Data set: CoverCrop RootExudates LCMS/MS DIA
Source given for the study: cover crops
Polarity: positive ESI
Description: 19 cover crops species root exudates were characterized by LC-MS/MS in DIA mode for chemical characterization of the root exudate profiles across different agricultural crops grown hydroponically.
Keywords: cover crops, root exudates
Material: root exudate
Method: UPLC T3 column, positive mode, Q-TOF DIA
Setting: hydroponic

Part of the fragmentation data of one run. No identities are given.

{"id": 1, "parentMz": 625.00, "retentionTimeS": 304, "msms": [[91.0543, 61], [121.0287, 24], [133.0653, 23], [149.0236, 88], [161.0598, 100], [178.0859, 33], [184.0724, 24], [207.0654, 54], [229.0473, 54], [367.2085, 30], [421.1105, 56], [444.2104, 30], [486.3570, 26], [563.3773, 33]]}

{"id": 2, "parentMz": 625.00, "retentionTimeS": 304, "msms": [[91.0544, 60], [133.0651, 22], [149.0236, 61], [161.0599, 100], [178.0862, 33], [184.0731, 19], [207.0659, 42], [229.0477, 42], [313.1183, 20], [362.2799, 21], [365.1933, 22], [367.2084, 28], [421.1106, 44], [563.3773, 29]]}

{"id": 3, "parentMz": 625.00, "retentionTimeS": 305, "msms": [[91.0544, 60], [133.0649, 21], [149.0234, 51], [161.0599, 100], [178.0858, 33], [207.0659, 39], [229.0471, 45], [313.1184, 27], [362.2802, 44], [365.1930, 23], [367.2083, 34], [395.1972, 27], [421.1105, 56], [563.3767, 38]]}

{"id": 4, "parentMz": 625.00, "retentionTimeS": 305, "msms": [[91.0544, 65], [149.0236, 65], [161.0602, 100], [178.0861, 33], [207.0660, 52], [229.0477, 63], [313.1185, 29], [362.2805, 80], [364.2952, 39], [367.2086, 40], [395.1980, 35], [421.1109, 87], [561.3073, 33], [563.3777, 81]]}

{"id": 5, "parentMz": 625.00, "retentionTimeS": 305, "msms": [[91.0541, 36], [149.0235, 45], [161.0600, 50], [184.0735, 19], [207.0657, 37], [229.0474, 40], [362.2801, 49], [364.2959, 59], [367.2090, 21], [421.1104, 62], [441.2446, 25], [561.3077, 33], [563.3774, 100], [564.3799, 30]]}

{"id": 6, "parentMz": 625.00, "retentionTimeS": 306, "msms": [[91.0544, 20], [149.0236, 32], [161.0601, 24], [207.0657, 25], [214.1589, 21], [229.0481, 31], [362.2797, 23], [364.2957, 55], [421.1106, 43], [441.2458, 18], [561.3071, 32], [563.3776, 100], [564.3808, 29], [611.3249, 17]]}

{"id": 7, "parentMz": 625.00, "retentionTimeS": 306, "msms": [[91.0542, 18], [149.0236, 37], [199.1366, 18], [207.0657, 32], [214.1590, 25], [229.0478, 42], [323.1465, 19], [364.2960, 45], [421.1107, 44], [561.3070, 35], [563.3776, 100], [564.3802, 30], [597.3463, 19], [611.3245, 20]]}

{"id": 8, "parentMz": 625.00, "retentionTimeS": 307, "msms": [[149.0232, 57], [207.0658, 51], [214.1586, 24], [229.0476, 69], [323.1462, 35], [364.2951, 29], [367.2079, 28], [408.2349, 24], [421.1100, 62], [561.3068, 34], [563.3767, 100], [564.3798, 31], [597.3450, 41], [611.3228, 25]]}

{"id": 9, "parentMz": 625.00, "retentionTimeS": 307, "msms": [[91.0544, 23], [149.0236, 64], [184.0736, 21], [207.0659, 49], [229.0473, 66], [323.1471, 39], [367.2094, 37], [408.2349, 37], [421.1114, 56], [561.3066, 19], [563.3776, 100], [564.3809, 30], [597.3456, 66], [611.3247, 21]]}

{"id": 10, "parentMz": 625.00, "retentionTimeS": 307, "msms": [[91.0543, 17], [149.0236, 56], [184.0741, 20], [207.0657, 34], [229.0474, 41], [323.1473, 24], [367.2086, 36], [408.2347, 46], [421.1104, 35], [563.3776, 100], [564.3804, 31], [597.3456, 84], [598.3489, 23], [611.3245, 16]]}

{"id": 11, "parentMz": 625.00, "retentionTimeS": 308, "msms": [[91.0547, 16], [121.0288, 16], [149.0237, 56], [184.0740, 20], [207.0659, 32], [229.0482, 34], [367.2090, 39], [408.2358, 50], [421.1114, 29], [563.3779, 100], [564.3807, 30], [597.3458, 95], [598.3491, 25], [611.3246, 18]]}

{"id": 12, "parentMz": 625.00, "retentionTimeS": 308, "msms": [[121.0287, 18], [149.0237, 62], [184.0742, 20], [207.0659, 31], [229.0477, 29], [367.2090, 35], [408.2354, 38], [421.1110, 26], [450.2928, 18], [563.3778, 100], [564.3808, 29], [597.3460, 76], [598.3496, 20], [611.3251, 20]]}

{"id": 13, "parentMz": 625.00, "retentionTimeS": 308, "msms": [[121.0287, 18], [149.0235, 59], [207.0654, 26], [226.1595, 20], [229.0483, 26], [367.2094, 36], [408.2357, 22], [421.1113, 27], [428.2305, 30], [450.2931, 30], [563.3776, 100], [564.3806, 29], [597.3458, 51], [611.3256, 19]]}

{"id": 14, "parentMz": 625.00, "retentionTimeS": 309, "msms": [[91.0545, 21], [149.0240, 54], [161.0605, 22], [184.0742, 20], [207.0662, 25], [226.1597, 20], [367.2096, 43], [421.1112, 28], [428.2310, 51], [450.2944, 61], [563.3781, 100], [564.3813, 29], [597.3466, 42], [611.3245, 20]]}

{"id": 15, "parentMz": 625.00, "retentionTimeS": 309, "msms": [[91.0544, 27], [149.0237, 47], [161.0603, 37], [184.0739, 29], [367.2088, 45], [421.1107, 29], [422.1194, 25], [428.2298, 48], [450.2936, 100], [451.2975, 24], [563.3779, 99], [564.3806, 29], [597.3455, 52], [611.3243, 23]]}

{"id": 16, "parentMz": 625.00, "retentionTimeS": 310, "msms": [[91.0546, 31], [149.0238, 31], [161.0599, 44], [184.0736, 33], [226.1597, 23], [367.2086, 37], [421.1115, 23], [422.1206, 30], [428.2289, 26], [450.2935, 93], [563.3776, 100], [564.3803, 27], [597.3455, 72], [619.3116, 29]]}

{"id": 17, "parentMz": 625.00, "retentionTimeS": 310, "msms": [[91.0544, 32], [149.0233, 26], [161.0601, 61], [184.0738, 39], [226.1589, 31], [367.2084, 39], [422.1201, 37], [450.2929, 55], [563.3769, 98], [564.3804, 28], [597.3455, 100], [598.3488, 26], [611.3248, 26], [619.3121, 37]]}

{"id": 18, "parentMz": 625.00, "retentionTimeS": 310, "msms": [[91.0545, 28], [149.0237, 20], [161.0602, 55], [184.0737, 26], [210.1307, 22], [211.1355, 22], [226.1597, 35], [367.2085, 38], [422.1214, 33], [563.3776, 53], [597.3458, 100], [598.3492, 26], [611.3239, 21], [619.3116, 30]]}

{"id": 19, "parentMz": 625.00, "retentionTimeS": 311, "msms": [[91.0541, 30], [161.0600, 60], [185.1209, 27], [210.1297, 23], [214.1593, 31], [226.1593, 43], [367.2092, 54], [422.1205, 41], [463.3248, 23], [563.3772, 31], [597.3453, 100], [598.3497, 27], [611.3243, 24], [619.3123, 29]]}

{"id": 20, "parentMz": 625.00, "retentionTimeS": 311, "msms": [[91.0543, 45], [149.0234, 31], [161.0598, 78], [184.0740, 27], [185.1201, 40], [214.1589, 44], [226.1591, 64], [367.2086, 92], [422.1211, 67], [463.3252, 41], [597.3455, 100], [598.3497, 28], [611.3247, 34], [619.3123, 39]]}

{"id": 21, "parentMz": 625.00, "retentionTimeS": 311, "msms": [[91.0546, 45], [119.0498, 27], [149.0239, 30], [149.1064, 29], [161.0604, 65], [214.1593, 32], [226.1598, 71], [238.1590, 29], [367.2096, 100], [422.1208, 67], [463.3260, 33], [597.3466, 50], [611.3249, 29], [619.3123, 38]]}

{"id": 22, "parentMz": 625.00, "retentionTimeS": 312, "msms": [[91.0545, 43], [119.0500, 22], [149.0236, 31], [149.1063, 29], [161.0601, 52], [184.0739, 24], [210.1283, 23], [226.1595, 96], [231.1861, 22], [238.1587, 33], [367.2092, 100], [378.1316, 21], [422.1201, 54], [619.3124, 41]]}

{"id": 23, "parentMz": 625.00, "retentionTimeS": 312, "msms": [[91.0545, 35], [105.0702, 18], [149.0237, 29], [149.1063, 23], [161.0602, 29], [184.0736, 26], [210.1285, 22], [226.1593, 100], [227.1652, 20], [238.1591, 33], [367.2095, 84], [422.1198, 32], [563.3764, 19], [619.3127, 34]]}

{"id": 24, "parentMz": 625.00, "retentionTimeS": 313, "msms": [[91.0545, 30], [149.0242, 27], [149.1071, 25], [161.0607, 21], [184.0735, 28], [226.1592, 100], [238.1590, 39], [325.1186, 24], [331.2090, 22], [367.2087, 71], [369.2243, 21], [461.2354, 21], [563.3772, 35], [619.3131, 31]]}

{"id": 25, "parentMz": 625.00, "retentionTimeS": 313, "msms": [[91.0547, 28], [114.0917, 26], [149.0235, 29], [149.1056, 27], [184.0742, 33], [226.1593, 100], [238.1591, 43], [325.1179, 27], [331.2089, 32], [367.2096, 58], [369.2237, 29], [461.2353, 27], [563.3773, 67], [619.3113, 31]]}

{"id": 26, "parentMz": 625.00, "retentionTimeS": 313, "msms": [[91.0543, 27], [114.0917, 25], [149.0238, 29], [161.0602, 23], [184.0742, 29], [226.1592, 100], [238.1591, 41], [325.1184, 21], [331.2085, 41], [367.2082, 42], [369.2235, 28], [563.3778, 84], [564.3816, 23], [619.3121, 31]]}

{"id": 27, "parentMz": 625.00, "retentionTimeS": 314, "msms": [[114.0916, 27], [149.0238, 35], [161.0604, 31], [184.0739, 32], [226.1592, 100], [238.1595, 39], [310.2376, 28], [331.2093, 58], [367.2089, 38], [450.2437, 39], [477.2677, 28], [563.3776, 99], [564.3808, 29], [619.3125, 36]]}

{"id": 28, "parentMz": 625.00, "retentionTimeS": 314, "msms": [[91.0541, 28], [149.0234, 38], [161.0600, 38], [184.0737, 34], [224.1436, 25], [226.1590, 77], [238.1596, 31], [331.2088, 56], [367.2084, 31], [450.2435, 65], [477.2659, 26], [563.3773, 100], [564.3815, 27], [619.3127, 41]]}

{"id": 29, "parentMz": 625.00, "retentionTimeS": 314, "msms": [[91.0548, 23], [133.0888, 26], [149.0238, 35], [161.0600, 35], [184.0736, 33], [226.1593, 52], [331.2092, 42], [367.2093, 26], [450.2437, 80], [450.7446, 32], [563.3777, 100], [564.3803, 27], [587.2905, 22], [619.3127, 32]]}

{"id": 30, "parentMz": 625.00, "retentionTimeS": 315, "msms": [[91.0544, 25], [133.0869, 25], [149.0235, 40], [161.0601, 43], [184.0737, 40], [226.1595, 47], [331.2091, 53], [367.2095, 40], [450.2433, 93], [450.7450, 36], [563.3776, 100], [564.3812, 31], [587.2898, 24], [619.3129, 38]]}

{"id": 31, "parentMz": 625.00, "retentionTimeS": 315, "msms": [[91.0546, 34], [130.0293, 35], [149.0238, 59], [161.0602, 50], [184.0736, 53], [226.1591, 62], [331.2090, 100], [367.2094, 69], [441.2474, 31], [450.2444, 85], [450.7452, 31], [563.3772, 91], [587.2885, 38], [619.3121, 56]]}

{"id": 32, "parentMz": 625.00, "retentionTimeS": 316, "msms": [[130.0292, 22], [149.0234, 40], [161.0601, 36], [184.0741, 35], [224.1444, 27], [226.1593, 49], [331.2094, 100], [367.2093, 70], [441.2478, 22], [450.2426, 30], [563.3775, 38], [587.2879, 44], [619.3133, 60], [620.3162, 22]]}

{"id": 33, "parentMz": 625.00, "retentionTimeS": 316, "msms": [[91.0544, 20], [149.0237, 35], [161.0606, 30], [184.0736, 24], [207.0665, 21], [224.1440, 27], [226.1594, 50], [308.2220, 26], [331.2090, 100], [367.2090, 67], [587.2883, 59], [588.2910, 20], [619.3127, 77], [620.3159, 30]]}

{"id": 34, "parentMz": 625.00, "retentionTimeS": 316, "msms": [[149.0237, 29], [161.0603, 22], [224.1437, 25], [226.1592, 47], [229.0478, 24], [290.2115, 31], [308.2222, 52], [331.2092, 100], [367.2088, 66], [479.1530, 23], [587.2884, 77], [588.2908, 27], [619.3131, 99], [620.3159, 35]]}

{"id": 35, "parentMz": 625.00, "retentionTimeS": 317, "msms": [[149.0237, 20], [224.1440, 20], [226.1588, 32], [229.0476, 19], [290.2115, 36], [308.2218, 61], [331.2090, 89], [367.2086, 53], [479.1531, 18], [486.3571, 21], [587.2885, 82], [588.2906, 27], [619.3125, 100], [620.3155, 35]]}

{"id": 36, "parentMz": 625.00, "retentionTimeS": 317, "msms": [[184.0740, 13], [226.1590, 24], [229.0482, 14], [238.1591, 15], [290.2118, 24], [308.2223, 41], [331.2095, 74], [367.2097, 46], [479.1532, 14], [486.3580, 20], [587.2883, 83], [588.2911, 29], [619.3129, 100], [620.3165, 37]]}

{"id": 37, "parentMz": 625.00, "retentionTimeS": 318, "msms": [[184.0737, 10], [207.0659, 10], [226.1590, 21], [238.1596, 16], [290.2119, 11], [308.2226, 19], [331.2094, 66], [332.2128, 11], [367.2090, 32], [486.3568, 10], [587.2875, 80], [588.2908, 29], [619.3126, 100], [620.3160, 37]]}

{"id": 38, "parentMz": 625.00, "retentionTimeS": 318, "msms": [[184.0730, 9], [210.1289, 8], [226.1590, 25], [238.1594, 19], [331.2091, 71], [332.2129, 12], [367.2089, 26], [479.1526, 9], [563.3774, 9], [587.2870, 78], [588.2901, 27], [619.3125, 100], [620.3159, 36], [621.3168, 8]]}

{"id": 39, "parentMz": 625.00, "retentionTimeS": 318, "msms": [[184.0737, 14], [210.1291, 13], [211.1364, 12], [226.1592, 34], [238.1597, 26], [331.2094, 96], [332.2124, 15], [367.2092, 32], [479.1535, 14], [563.3777, 23], [587.2870, 78], [588.2902, 27], [619.3127, 100], [620.3160, 35]]}

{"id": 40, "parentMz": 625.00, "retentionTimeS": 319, "msms": [[184.0736, 19], [226.1592, 36], [238.1593, 31], [292.2269, 16], [331.2095, 100], [332.2124, 15], [353.0713, 14], [367.2092, 42], [479.1531, 22], [563.3775, 39], [587.2864, 53], [588.2898, 18], [619.3124, 66], [620.3155, 25]]}

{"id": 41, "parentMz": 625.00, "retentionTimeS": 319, "msms": [[184.0734, 27], [226.1594, 36], [238.1595, 37], [292.2276, 22], [310.2379, 18], [325.1636, 15], [331.2096, 100], [332.2133, 16], [367.2091, 58], [479.1543, 25], [563.3771, 47], [587.2878, 29], [594.2812, 15], [619.3129, 36]]}

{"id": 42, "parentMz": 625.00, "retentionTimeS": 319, "msms": [[184.0738, 25], [226.1596, 47], [238.1596, 33], [292.2273, 18], [325.1627, 20], [331.2094, 100], [367.2097, 64], [471.2206, 27], [472.2531, 18], [479.1537, 22], [563.3781, 50], [587.2922, 18], [594.2815, 17], [619.3129, 16]]}

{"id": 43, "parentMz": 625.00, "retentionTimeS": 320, "msms": [[184.0738, 20], [226.1593, 57], [238.1598, 26], [325.1628, 26], [331.2093, 100], [332.2132, 16], [333.0799, 29], [343.1629, 16], [361.0114, 16], [367.2093, 57], [471.2206, 48], [472.2514, 32], [563.3782, 52], [594.2810, 19]]}

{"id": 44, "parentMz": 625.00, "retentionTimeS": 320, "msms": [[226.1593, 68], [238.1593, 25], [325.1629, 29], [331.2094, 100], [333.0798, 33], [343.1639, 18], [361.0115, 32], [367.2092, 58], [471.2209, 58], [472.2520, 50], [472.7596, 19], [563.3782, 52], [587.2955, 19], [594.2819, 22]]}

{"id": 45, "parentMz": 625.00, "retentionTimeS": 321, "msms": [[226.1594, 75], [238.1601, 30], [255.0662, 27], [325.1633, 27], [331.2096, 100], [333.0806, 32], [361.0113, 47], [367.2095, 69], [471.2212, 56], [472.2551, 76], [472.7594, 28], [563.3781, 53], [587.2933, 34], [594.2826, 33]]}

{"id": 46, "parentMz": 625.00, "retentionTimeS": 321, "msms": [[91.0544, 34], [226.1593, 71], [238.1597, 42], [255.0662, 58], [331.2095, 100], [361.0110, 47], [367.2096, 71], [471.2215, 40], [472.2549, 78], [472.7584, 27], [563.3774, 47], [587.2903, 68], [594.2813, 32], [619.3124, 35]]}

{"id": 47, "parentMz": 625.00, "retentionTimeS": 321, "msms": [[91.0543, 34], [137.0241, 33], [199.0759, 37], [226.1592, 54], [238.1595, 51], [255.0659, 80], [331.2100, 85], [367.2090, 62], [472.2557, 45], [479.1550, 32], [563.3781, 46], [587.2883, 100], [588.2913, 33], [619.3127, 61]]}

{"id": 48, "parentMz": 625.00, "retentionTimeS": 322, "msms": [[91.0545, 23], [137.0239, 22], [161.0602, 23], [199.0760, 26], [226.1594, 39], [238.1594, 47], [255.0662, 59], [331.2103, 46], [367.2087, 32], [563.3780, 39], [587.2877, 100], [588.2908, 36], [619.3138, 60], [620.3160, 21]]}

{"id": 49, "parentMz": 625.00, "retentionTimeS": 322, "msms": [[91.0545, 18], [161.0602, 25], [199.0758, 17], [226.1591, 46], [238.1598, 48], [240.1755, 18], [255.0656, 37], [331.2094, 26], [367.2091, 22], [563.3777, 39], [587.2874, 100], [588.2900, 36], [619.3129, 61], [620.3154, 22]]}

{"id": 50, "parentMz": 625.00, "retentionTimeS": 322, "msms": [[161.0599, 33], [210.1290, 17], [226.1594, 74], [238.1596, 50], [240.1748, 17], [255.0660, 25], [367.2090, 21], [387.1986, 21], [471.2202, 19], [563.3779, 36], [587.2870, 100], [588.2897, 35], [619.3132, 62], [620.3158, 22]]}

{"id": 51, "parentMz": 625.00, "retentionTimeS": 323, "msms": [[161.0600, 40], [210.1297, 18], [226.1598, 100], [227.1646, 18], [238.1597, 41], [255.0658, 16], [367.2097, 23], [387.1994, 27], [486.3580, 22], [563.3782, 23], [587.2870, 68], [588.2899, 25], [619.3127, 45], [620.3163, 17]]}

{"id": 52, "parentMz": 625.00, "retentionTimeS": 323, "msms": [[91.0544, 15], [118.0658, 21], [161.0600, 55], [210.1297, 15], [226.1595, 100], [227.1637, 19], [238.1598, 30], [367.2090, 22], [387.1986, 26], [422.2513, 28], [432.1167, 15], [486.3582, 44], [587.2872, 40], [619.3127, 24]]}

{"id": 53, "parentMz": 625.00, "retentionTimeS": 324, "msms": [[91.0544, 19], [118.0656, 33], [161.0604, 84], [226.1597, 100], [227.1645, 20], [238.1603, 22], [367.2097, 28], [387.1982, 20], [422.2514, 65], [423.2505, 21], [432.1176, 23], [486.3582, 67], [487.3612, 19], [587.2875, 23]]}

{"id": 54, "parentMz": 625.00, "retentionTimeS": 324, "msms": [[91.0545, 25], [118.0658, 34], [146.0609, 21], [161.0599, 94], [178.0866, 21], [222.1286, 20], [226.1595, 79], [230.1908, 21], [367.2092, 39], [422.2517, 100], [423.2513, 30], [432.1171, 26], [451.2775, 31], [486.3582, 62]]}

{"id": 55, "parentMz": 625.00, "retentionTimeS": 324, "msms": [[91.0543, 28], [114.0920, 26], [118.0661, 29], [161.0601, 84], [222.1282, 32], [226.1594, 64], [230.1912, 27], [238.1596, 23], [367.2086, 58], [422.2518, 100], [423.2506, 26], [423.3624, 30], [451.2780, 61], [486.3588, 42]]}

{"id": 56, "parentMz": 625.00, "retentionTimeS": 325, "msms": [[91.0549, 40], [114.0914, 39], [161.0598, 77], [184.0736, 35], [222.1287, 47], [226.1595, 87], [228.1702, 40], [230.1912, 44], [238.1593, 33], [367.2094, 100], [422.2509, 79], [423.3621, 56], [451.2778, 90], [494.2695, 42]]}

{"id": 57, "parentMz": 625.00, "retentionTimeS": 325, "msms": [[91.0548, 40], [114.0917, 28], [161.0600, 52], [222.1290, 31], [226.1593, 100], [228.1729, 41], [230.1909, 42], [238.1597, 47], [262.1630, 51], [367.2102, 90], [422.2520, 32], [423.3624, 52], [451.2779, 57], [494.2703, 66]]}

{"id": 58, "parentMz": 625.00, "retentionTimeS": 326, "msms": [[91.0544, 32], [161.0601, 40], [184.0739, 27], [196.1122, 26], [197.1205, 26], [226.1595, 97], [228.1730, 38], [230.1906, 42], [238.1594, 63], [262.1628, 54], [367.2093, 61], [423.3618, 43], [494.2697, 100], [494.7722, 39]]}

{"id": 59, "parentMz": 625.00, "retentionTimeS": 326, "msms": [[91.0544, 26], [105.0700, 20], [161.0607, 22], [184.0741, 22], [196.1120, 20], [226.1597, 82], [228.1737, 38], [230.1912, 43], [238.1595, 66], [262.1630, 37], [367.2095, 47], [423.3625, 37], [494.2697, 100], [494.7719, 43]]}

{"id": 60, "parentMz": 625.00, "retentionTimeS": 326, "msms": [[91.0545, 38], [223.1353, 30], [226.1592, 89], [228.1740, 58], [230.1906, 57], [238.1591, 98], [240.1749, 35], [271.0609, 35], [353.0716, 48], [367.2097, 81], [423.3620, 70], [441.3721, 29], [494.2698, 100], [494.7705, 43]]}
